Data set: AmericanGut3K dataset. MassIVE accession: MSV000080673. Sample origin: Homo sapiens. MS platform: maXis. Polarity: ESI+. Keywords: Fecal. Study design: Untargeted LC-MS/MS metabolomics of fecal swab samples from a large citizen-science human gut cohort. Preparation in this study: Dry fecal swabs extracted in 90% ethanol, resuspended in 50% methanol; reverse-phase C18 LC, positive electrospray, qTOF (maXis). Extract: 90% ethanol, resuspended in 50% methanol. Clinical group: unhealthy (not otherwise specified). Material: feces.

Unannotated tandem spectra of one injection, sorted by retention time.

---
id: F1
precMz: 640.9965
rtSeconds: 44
masses: [313.2007,339.0510,361.7939,388.7757,391.9751,398.6935,413.9697,435.9724,467.3005,499.9203,513.8665,521.7880,544.9161,551.8617,560.6879,582.0183,601.9886,602.0463,641.0037]
heights: [73,67,45,62,48,58,40,48,83,48,50,65,65,73,77,55,43,100,67]

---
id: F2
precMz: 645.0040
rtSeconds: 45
masses: [267.8930,305.2372,330.7929,338.8864,339.0873,375.9068,387.0193,387.2158,415.7998,418.9356,423.7704,435.0069,462.4225,466.4409,516.5115,521.7762,562.0108,589.9917,590.5722,602.0036,617.1304,645.0099]
heights: [42,28,30,32,27,25,30,23,34,22,25,28,28,32,43,24,32,23,54,42,54,100]

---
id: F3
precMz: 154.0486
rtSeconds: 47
masses: [108.0439,116.9340,127.0577,129.1029,141.0036,149.9683,154.0504]
heights: [7,7,7,8,8,5,100]

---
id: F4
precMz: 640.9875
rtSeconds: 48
masses: [127.0581,189.9394,210.9189,287.9576,292.3636,311.9504,349.9708,393.9750,414.9622,432.0518,438.7286,465.7913,489.8440,517.9797,579.0111,582.0250,597.9180,597.9910,603.0282,605.7446,616.6545,638.9856]
heights: [84,58,61,68,71,52,61,58,71,58,55,94,55,61,55,61,71,84,61,100,58,87]

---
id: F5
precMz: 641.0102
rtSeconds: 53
masses: [285.1475,309.8911,345.0134,384.8501,398.9717,406.2354,408.7137,498.8066,525.5562,530.9207,533.9850,540.0010,542.0237,556.9919,562.0055,569.0372,593.7848,602.0193,622.0384,624.0426,628.4091,638.9711]
heights: [38,64,38,33,36,36,29,59,57,41,41,31,36,62,48,57,45,100,40,34,55,34]

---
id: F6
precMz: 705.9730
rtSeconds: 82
masses: [226.9260,269.9739,270.8331,393.9660,418.8716,457.9863,509.7068,585.2804,586.9374,596.2307,601.9874,602.0318,622.0484,641.0123,643.9374,644.0118,645.0042,666.7603,705.9764]
heights: [9,9,10,7,12,13,5,7,7,7,6,6,11,8,10,100,14,10,42]

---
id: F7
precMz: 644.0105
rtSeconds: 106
masses: [268.9532,301.0133,304.8897,355.9570,359.2456,395.9597,433.9757,449.8062,455.9913,466.5167,480.9151,519.9311,520.2954,542.0017,554.9441,594.4659,602.0292,605.6635,622.0383,641.0077,641.5092,644.0090]
heights: [7,9,7,10,9,6,7,8,7,8,7,10,6,12,13,7,9,7,7,17,11,100]

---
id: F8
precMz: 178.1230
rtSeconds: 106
masses: [91.0545,119.0483,131.0015,155.0328,178.1240]
heights: [5,11,7,3,100]

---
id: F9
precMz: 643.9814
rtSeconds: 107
masses: [221.9383,248.9154,292.9480,304.7809,315.7835,332.9330,357.2279,393.1788,394.9572,400.9969,457.7490,463.1276,465.6533,472.5258,556.7621,584.6928,599.5426,602.0343,625.8596,641.0078,641.4958]
heights: [34,30,39,33,33,43,43,39,31,37,24,24,27,33,43,28,43,72,27,100,96]

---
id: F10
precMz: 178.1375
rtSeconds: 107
masses: [85.9484,91.0539,119.0492,120.0555,136.9462,149.9481,153.9536]
heights: [27,100,69,24,24,20,23]

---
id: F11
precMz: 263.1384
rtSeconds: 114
masses: [147.0536,182.9949,219.0776,222.0827,231.1614,259.1194,260.8252,261.1282,263.1378]
heights: [22,15,13,17,10,12,11,100,60]

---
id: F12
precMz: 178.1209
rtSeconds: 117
masses: [119.0365,119.0499,135.9479,158.9593,178.1226]
heights: [6,14,8,5,100]

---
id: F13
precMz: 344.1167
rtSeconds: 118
masses: [90.9767,119.0445,133.0637,141.0483,146.0085,151.9957,167.0182,178.0147,178.0486,179.0162,191.0783,205.0837,207.0452,208.0149,211.1084,227.9881,237.0579,272.8657,285.1322,309.0846,309.1245,326.1117]
heights: [6,6,7,7,6,7,6,10,6,9,10,9,6,7,6,6,100,9,10,8,7,17]

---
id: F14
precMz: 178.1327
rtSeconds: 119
masses: [91.0549,119.0492,135.9453,146.0138,149.0074,153.9788,158.9589]
heights: [51,100,24,16,20,35,35]

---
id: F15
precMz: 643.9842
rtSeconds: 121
masses: [222.9627,232.8804,245.1876,267.0271,316.8635,321.0404,341.2338,362.9787,367.0894,465.9634,507.3256,526.2797,535.8617,548.8409,551.7852,552.0827,559.9211,577.0894,602.0256,622.0304,641.0069,641.2450]
heights: [31,31,33,35,28,29,33,32,29,42,32,35,46,35,32,40,78,31,94,46,100,29]

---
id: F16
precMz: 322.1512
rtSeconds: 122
masses: [90.0641,163.0141,246.9905,257.8315,263.1089,277.0898,295.8743,299.9142,303.1425,305.1450]
heights: [11,12,19,11,11,14,11,14,100,19]

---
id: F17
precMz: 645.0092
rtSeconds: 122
masses: [90.9756,133.1010,228.9750,285.0503,290.9247,298.0026,306.8367,373.9667,404.8005,441.1715,452.7958,476.9173,501.7771,541.9849,580.0032,582.1370,584.9210,596.1689,602.0192,622.0177,626.9852,645.0024]
heights: [53,63,65,58,60,100,51,56,74,49,63,65,44,49,63,93,56,100,44,58,65,67]

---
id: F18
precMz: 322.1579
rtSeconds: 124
masses: [99.0500,121.0294,130.0654,163.0717,164.0695,207.0858,221.0612,238.9136,252.0206,252.8959,253.0850,277.0952,280.0053,303.1403,304.1423,305.1548,311.0251]
heights: [10,13,7,6,14,7,15,10,6,6,7,10,6,100,15,6,10]

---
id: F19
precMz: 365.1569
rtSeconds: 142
masses: [153.0802,171.1363,182.0783,221.0811,223.0938,232.0827,257.1443,261.1312,290.8485,301.1237,301.3082,305.1617,312.0200,315.0987,324.0582,337.6526,347.0932,357.2297,359.2497,363.0716,363.1610,365.1601]
heights: [1,2,3,2,1,2,2,2,2,2,2,3,1,2,2,1,3,2,2,2,100,46]

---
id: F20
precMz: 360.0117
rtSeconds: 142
masses: [87.0425,103.0381,131.0689,133.0831,145.0713,149.0771,177.1079,207.1214,221.1393,235.0463,235.1110,247.9354,275.1545,276.8578,289.0986,295.0048,305.1615,324.1681,325.1646,341.1803,342.1832,358.2104]
heights: [16,65,25,47,10,16,11,19,13,16,21,18,12,13,15,14,34,13,13,100,37,30]

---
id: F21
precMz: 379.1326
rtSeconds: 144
masses: [143.0572,145.0144,166.0903,182.1216,221.0334,254.9992,255.1086,262.9135,275.9871,290.9506,292.9006,295.1138,319.1384,321.1199,322.1379,331.0537,331.2138,335.1530,336.9770,377.0103,377.1404,379.1281]
heights: [8,11,7,7,7,9,8,7,15,9,7,8,15,12,11,9,7,7,10,14,100,58]

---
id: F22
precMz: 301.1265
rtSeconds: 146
masses: [133.0813,138.0650,146.0021,159.0801,187.9510,188.9254,213.9597,219.8612,233.8647,246.1240,248.9209,273.9881,279.0058,281.9390,283.1273,283.1771,284.1759,284.9685,285.1459,299.1903,299.2577,301.1300]
heights: [6,5,9,9,8,5,8,7,7,6,6,7,6,8,12,9,7,5,5,11,5,100]

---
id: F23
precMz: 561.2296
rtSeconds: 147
masses: [81.0308,107.0715,118.0711,160.1172,177.9207,261.1557,306.0725,317.0726,337.9194,352.9905,383.0432,399.0816,402.9820,421.9794,475.7856,481.2590,486.5100,530.9459,543.2284,561.2232]
heights: [10,10,7,9,6,11,9,7,7,6,6,6,6,10,6,19,8,5,13,100]

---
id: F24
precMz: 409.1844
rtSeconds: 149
masses: [132.9922,192.8869,193.0831,211.0284,228.1001,273.9474,281.0563,282.0561,303.1401,323.1019,333.9798,339.2217,340.2239,341.1906,359.1469,360.9367,363.1657,366.9833,386.6588,392.1689,407.1897,409.1832]
heights: [3,3,3,3,3,4,3,3,3,4,3,3,4,3,3,3,4,4,7,3,100,36]

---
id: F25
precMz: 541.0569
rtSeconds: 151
masses: [92.0470,94.9862,108.0447,116.0262,156.0114,158.0024,177.9770,218.7664,270.9940,271.0325,272.0326,273.0286,497.0767]
heights: [2,1,3,4,44,2,2,2,3,100,15,8,1]

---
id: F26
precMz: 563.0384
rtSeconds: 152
masses: [117.9614,153.0024,156.0098,271.0387,272.0348,290.0104,292.9160,293.0137,294.0166,295.0081,296.0167,296.1593,306.0431,308.9732,311.0247,312.0233,345.0120,363.0081,481.2674,515.8099,536.9293,561.2335]
heights: [2,2,6,5,1,4,1,100,21,12,3,1,1,2,6,2,4,6,2,2,1,2]

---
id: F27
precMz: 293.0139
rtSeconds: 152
masses: [123.1138,124.0797,179.0397,193.1455,239.0999,246.0215,265.0685,269.9335,272.9210,274.1035,275.1984,277.0815,280.1444,293.0158]
heights: [7,7,5,6,4,6,4,6,5,8,8,9,5,100]

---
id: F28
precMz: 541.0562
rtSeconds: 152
masses: [108.0450,116.0260,126.1561,156.0112,157.0134,158.0082,271.0314,272.0352,273.0333,522.1592]
heights: [2,2,1,39,3,2,100,12,4,1]

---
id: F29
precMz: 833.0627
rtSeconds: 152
masses: [271.0323,293.0139,294.0165,295.0095,296.0139,311.0232,563.0394,564.0368,565.0396,566.0552]
heights: [1,100,12,10,1,7,16,5,2,1]

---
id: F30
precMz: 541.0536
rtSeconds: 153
masses: [140.0191,156.0118,159.0311,241.0725,253.1001,268.1020,271.0325,272.0344,274.0295,303.9848,304.0226,317.9789,323.1977,407.1450,415.8977,455.1095,459.2756,483.4121,484.9352,498.5072,538.1079,538.2496]
heights: [5,52,4,4,4,4,100,13,4,3,4,5,4,4,3,4,5,4,4,4,4,4]

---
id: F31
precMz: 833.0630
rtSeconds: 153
masses: [209.1142,271.0459,292.9608,293.0128,294.0191,295.0128,312.0312,325.1180,336.0340,345.0019,389.1005,455.9688,467.5086,498.3054,500.5037,503.1257,547.2540,563.0436,564.0346,582.0058,621.1039,695.0344]
heights: [7,6,9,100,14,7,8,7,8,7,9,6,6,7,9,8,8,12,14,6,8,7]

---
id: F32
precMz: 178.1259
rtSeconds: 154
masses: [95.0842,119.0471,135.0134,137.0552,158.9647,168.9698]
heights: [37,100,96,43,39,31]

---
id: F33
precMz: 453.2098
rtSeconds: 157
masses: [147.0777,166.0753,189.0483,227.0742,253.0585,262.1670,263.0440,275.1105,300.3380,312.0854,341.2541,351.9856,354.2532,364.1767,367.8732,375.1879,377.4134,432.7999,451.2165,451.4510,453.2126]
heights: [5,3,3,3,2,3,3,3,5,4,3,2,3,2,3,2,4,2,92,2,100]

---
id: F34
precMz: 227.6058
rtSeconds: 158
masses: [109.0983,137.0212,139.0479,145.0120,145.9303,149.0399,160.0629,161.0652,163.0277,163.9338,172.0198,177.9130,180.0999,181.0410,181.9483,183.0777,186.9539,189.0384,205.0905,206.0921,207.0534,225.0610]
heights: [25,29,63,18,37,46,42,100,39,25,29,25,24,17,27,52,24,23,70,39,90,25]

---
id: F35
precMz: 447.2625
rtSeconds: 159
masses: [87.0453,89.0586,103.0374,133.0848,147.0611,175.0959,177.1143,191.0880,207.1287,221.1402,235.1150,242.9760,253.0813,279.1390,383.2320,384.2349,393.2092,411.2162,429.2348,430.2423,431.2359,447.2614]
heights: [9,31,35,52,7,15,11,15,5,7,5,6,5,9,9,6,27,6,100,18,10,18]

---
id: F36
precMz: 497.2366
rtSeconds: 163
masses: [152.1036,194.0207,242.9982,245.9817,263.1591,311.7957,319.1367,357.1370,384.2232,393.1313,433.1263,440.0105,450.4829,453.8300,457.5182,463.9120,487.1924,495.1357,495.1642,495.2408,495.2955,497.2359]
heights: [3,3,3,3,3,3,2,4,3,3,3,3,3,3,3,3,3,3,3,66,5,100]

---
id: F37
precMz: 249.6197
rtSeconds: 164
masses: [91.0538,97.0129,126.0417,139.0511,142.9580,145.0160,148.0456,155.0210,161.0631,163.0253,168.8635,183.0802,189.0435,196.0874,205.0943,207.0530,211.0474,227.1069,228.1087,233.0723,235.0964,248.1107]
heights: [17,14,17,41,12,15,16,16,13,47,16,15,12,31,32,15,14,100,22,34,14,16]

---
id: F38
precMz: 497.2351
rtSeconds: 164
masses: [115.0401,167.0294,201.0400,316.1270,319.1324,388.9444,406.1050,419.2260,435.8067,437.1764,437.2350,438.2367,444.0701,493.8365,495.1158,495.1906,495.2423,495.3230,497.2380]
heights: [1,1,1,1,1,1,1,1,1,2,12,4,2,1,1,5,100,1,34]

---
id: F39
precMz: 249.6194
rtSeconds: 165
masses: [89.0595,109.0254,133.0894,146.0202,156.0827,161.0610,163.0270,183.0791,189.0482,196.0856,205.0927,207.0583,215.9398,218.1042,225.0587,227.1035,233.0667,247.0471]
heights: [19,23,24,17,20,20,30,100,57,20,42,27,21,28,13,41,20,16]

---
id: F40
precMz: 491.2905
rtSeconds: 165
masses: [87.0476,89.0575,103.0396,121.0839,133.0855,137.0842,163.0916,177.1087,207.1160,235.1139,236.1299,265.1661,279.1473,369.0529,414.3218,429.2333,437.2410,455.2392,459.2511,473.2588,474.2557,491.2874]
heights: [7,17,37,8,32,8,7,19,7,6,7,7,9,7,7,6,65,7,9,100,18,14]

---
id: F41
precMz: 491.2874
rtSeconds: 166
masses: [89.0584,103.0387,117.0905,133.0842,147.0647,177.1104,219.1216,221.1385,235.1113,251.1545,264.0891,279.1449,346.1243,353.1115,430.9132,437.2352,444.3062,445.2432,455.2785,473.2580,474.2535,491.2939]
heights: [38,51,7,16,14,11,10,14,13,14,11,10,7,9,6,24,7,7,7,100,10,15]

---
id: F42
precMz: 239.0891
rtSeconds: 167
masses: [137.9510,149.0926,156.0102,170.0764,181.0511,186.9305,191.9402,205.0821,219.1398,229.0849,234.2789,239.0897]
heights: [9,4,6,8,4,8,5,9,9,10,5,100]

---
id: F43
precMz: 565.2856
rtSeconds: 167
masses: [111.0419,176.9146,198.9269,211.1127,234.8685,307.0070,309.0863,314.9727,316.1158,333.0771,382.4246,391.9303,427.8482,434.7368,456.9811,474.1049,542.8612,543.0634,545.0142,556.9326,557.5875,565.2825]
heights: [4,4,3,3,3,3,3,3,5,3,3,3,3,3,3,3,3,3,4,3,6,100]

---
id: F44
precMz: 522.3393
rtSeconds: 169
masses: [87.0431,89.0593,90.0612,133.0851,134.0875,177.1129,178.1137,221.1389,265.1628,309.1901,327.1965,353.2190,371.2265,397.2444,459.2870,503.2202,503.3065,504.3099,505.3116,506.3169,520.3334,522.3380]
heights: [4,38,2,35,2,19,2,5,2,4,2,2,2,3,2,2,100,23,5,2,79,4]

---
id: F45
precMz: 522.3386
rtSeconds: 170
masses: [87.0431,89.0590,131.0707,133.0855,134.0892,135.1030,175.0932,177.1124,178.1149,221.1369,239.1575,265.1601,309.1898,416.2570,459.2819,485.3040,503.2129,503.3053,504.3102,505.3062,506.3138,520.3319]
heights: [2,41,3,39,5,2,2,24,2,8,2,2,3,2,3,2,2,100,29,8,2,88]

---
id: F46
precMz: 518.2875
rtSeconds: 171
masses: [87.0426,89.0590,103.0372,111.8460,133.0871,134.0905,175.1020,177.1139,221.1405,235.1156,239.1601,265.1652,279.1450,283.1827,323.1791,353.2184,373.8119,427.2510,471.2871,499.2649,503.3064,504.3112]
heights: [6,44,15,3,65,4,6,21,7,9,3,12,3,3,3,6,3,5,3,3,100,15]

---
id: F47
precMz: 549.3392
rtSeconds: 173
masses: [87.0441,89.0589,131.0692,133.0857,134.0890,159.1029,175.0947,177.1125,178.1124,221.1400,265.1642,283.1722,309.1931,327.2095,353.2212,441.2703,459.2793,460.2987,503.3046,504.3062,547.3322,549.3381]
heights: [4,90,13,98,8,3,5,64,4,20,9,5,6,6,7,4,5,4,13,3,100,6]

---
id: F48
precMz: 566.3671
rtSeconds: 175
masses: [87.0425,89.0592,133.0850,134.0886,164.9118,172.0799,175.0941,177.1124,221.1392,223.1601,265.1691,309.2027,353.2176,397.2503,417.0294,459.2788,547.3328,548.3365,549.3330,564.2809,564.3602,566.3627]
heights: [5,35,46,2,2,2,2,20,7,3,2,3,3,2,2,2,73,21,7,2,100,9]

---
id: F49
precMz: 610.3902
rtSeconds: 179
masses: [87.0432,89.0591,90.0645,131.0698,133.0855,134.0891,175.0972,177.1115,221.1373,265.1629,310.1866,315.1605,327.2083,371.2292,397.2394,441.2680,591.3607,592.3688,593.3657,608.2697,608.3851,610.3930]
heights: [2,30,1,2,26,2,2,11,4,2,1,2,1,1,3,1,50,11,2,2,100,10]

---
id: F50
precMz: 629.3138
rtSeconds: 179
masses: [141.0899,174.0921,199.9947,218.9044,307.1360,326.8901,339.1721,474.0479,479.1938,496.1276,525.2976,553.3730,569.2631,577.4352,583.0081,595.6087,622.0430,627.0585,627.2359,627.3210,627.6401,629.3196]
heights: [3,3,5,3,4,3,3,3,3,4,3,3,3,3,4,4,3,3,4,62,3,100]

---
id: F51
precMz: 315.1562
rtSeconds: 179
masses: [89.0591,120.0414,144.0705,148.0554,161.0568,166.0907,174.0751,177.1171,188.1031,196.0857,204.0977,205.0941,207.0529,208.9748,217.9619,227.1031,233.0711,251.0795,273.0605,283.1864,293.1462,315.1566]
heights: [4,2,2,2,2,2,3,2,2,2,2,3,3,2,2,2,3,3,2,2,6,100]

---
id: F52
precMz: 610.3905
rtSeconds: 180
masses: [87.0444,89.0598,131.0672,133.0858,134.0915,136.0876,150.8992,177.1116,200.1464,219.1236,221.1312,266.9550,371.2234,460.2465,573.3492,591.3565,592.3583,593.3687,608.2365,608.2758,608.3858,610.3908]
heights: [4,19,2,34,3,2,2,12,2,1,4,2,2,2,2,63,14,4,2,3,100,6]

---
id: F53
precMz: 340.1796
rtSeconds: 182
masses: [90.0632,91.0645,99.0438,103.0694,130.0542,133.0854,141.0381,146.0682,164.0724,166.0865,166.1985,177.1097,196.0917,204.9296,220.1114,225.0896,245.0718,268.0995,330.8398,337.6853,338.6744,340.1783]
heights: [2,2,2,2,2,3,2,2,2,2,2,2,2,2,2,2,2,2,3,2,2,100]

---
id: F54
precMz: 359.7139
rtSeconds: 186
masses: [89.0586,117.0266,117.0936,131.0723,133.0867,166.0902,177.1111,188.1016,204.0495,207.0561,210.1175,219.1254,221.1145,230.0702,276.1571,279.0194,280.0669,283.1685,307.1857,351.2071,351.6953,352.2139]
heights: [100,19,18,20,44,26,50,80,22,30,39,25,18,22,28,18,19,18,24,18,20,31]

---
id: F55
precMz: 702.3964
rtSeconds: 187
masses: [698.4357,699.4221,702.3980]
heights: [2,2,100]

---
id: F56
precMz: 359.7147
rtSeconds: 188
masses: [89.0605,99.8765,103.0387,133.0874,136.0916,139.0527,144.0703,170.9171,174.0737,196.1316,218.1012,230.0895,232.1331,233.0689,251.0826,284.1402,297.1884,329.1828,329.9574,338.6655,351.2068,355.2455]
heights: [86,30,58,100,30,35,45,31,29,32,32,35,78,80,63,31,34,30,33,30,72,40]

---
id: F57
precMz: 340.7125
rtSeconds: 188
masses: [80.0534,87.0426,89.0586,90.0615,102.0640,124.0849,133.0850,133.1344,134.0988,142.1668,146.0940,155.0314,155.0995,175.0995,177.1167,195.1283,199.1362,207.0502,221.1358,240.1635,243.9969,339.1231]
heights: [17,13,100,8,7,12,71,6,8,5,10,10,35,8,40,5,12,5,11,6,5,7]

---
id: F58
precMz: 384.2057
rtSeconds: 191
masses: [89.0606,91.0736,121.1170,133.0855,136.9216,150.0987,177.1243,188.1039,210.1239,237.1041,239.1499,284.1732,303.1458,331.2175,336.1457,337.0101,361.8153,373.2083,381.7039,382.1280,382.2025,384.2045]
heights: [4,2,3,3,2,2,2,6,4,2,3,2,2,2,2,2,2,5,4,2,6,100]

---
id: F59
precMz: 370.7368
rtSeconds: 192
masses: [80.0544,84.0855,89.0591,102.0671,124.0795,131.0683,133.0854,134.0921,155.1005,161.0988,173.1032,177.1133,178.1122,221.1373,239.9808,241.1697,243.1531,265.9408,343.2715,348.7277,362.2275,369.2178]
heights: [21,10,100,8,12,8,30,8,11,8,10,16,11,20,9,8,11,8,11,14,13,16]

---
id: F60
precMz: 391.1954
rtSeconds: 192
masses: [92.8929,102.0667,103.0383,133.0580,133.9596,149.0773,153.0821,177.1148,185.0298,188.0900,199.1254,210.1160,243.1205,249.0312,285.1348,312.8603,318.2299,344.2233,347.1769,384.2388,388.6991,391.1958]
heights: [7,10,8,7,8,7,8,15,7,8,10,7,14,7,9,8,7,7,8,14,13,100]

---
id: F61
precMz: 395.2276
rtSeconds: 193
masses: [89.0585,90.0634,102.0640,133.0854,144.0771,155.0948,166.0911,173.0822,177.1113,188.1016,198.9337,199.0921,210.1135,221.1393,232.1348,243.1490,320.1337,344.0434,356.0106,375.1379,384.2246,395.2305]
heights: [100,6,7,99,50,12,62,8,25,25,8,7,16,18,15,11,7,7,8,7,7,24]

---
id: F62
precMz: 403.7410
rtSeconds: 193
masses: [89.0593,90.0638,133.0870,135.1000,144.0770,166.0880,177.1116,184.1044,188.1046,207.0538,210.1174,232.1324,240.1198,251.0788,254.1404,283.1741,342.0297,358.0095,381.1919,384.2325,395.2267,395.7385]
heights: [94,18,91,14,65,46,49,19,100,25,33,47,27,27,23,15,14,14,29,39,60,16]

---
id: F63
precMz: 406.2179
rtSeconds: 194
masses: [89.0592,133.0890,144.0753,166.0899,175.0970,177.1133,188.1017,196.0855,205.0025,206.1101,210.1141,218.0317,232.1344,276.1510,327.2052,369.0325,395.2220,395.7284,403.7187,404.2121,404.7125,406.2186]
heights: [9,3,6,10,2,5,5,2,2,2,4,2,3,4,2,2,9,6,6,4,3,100]
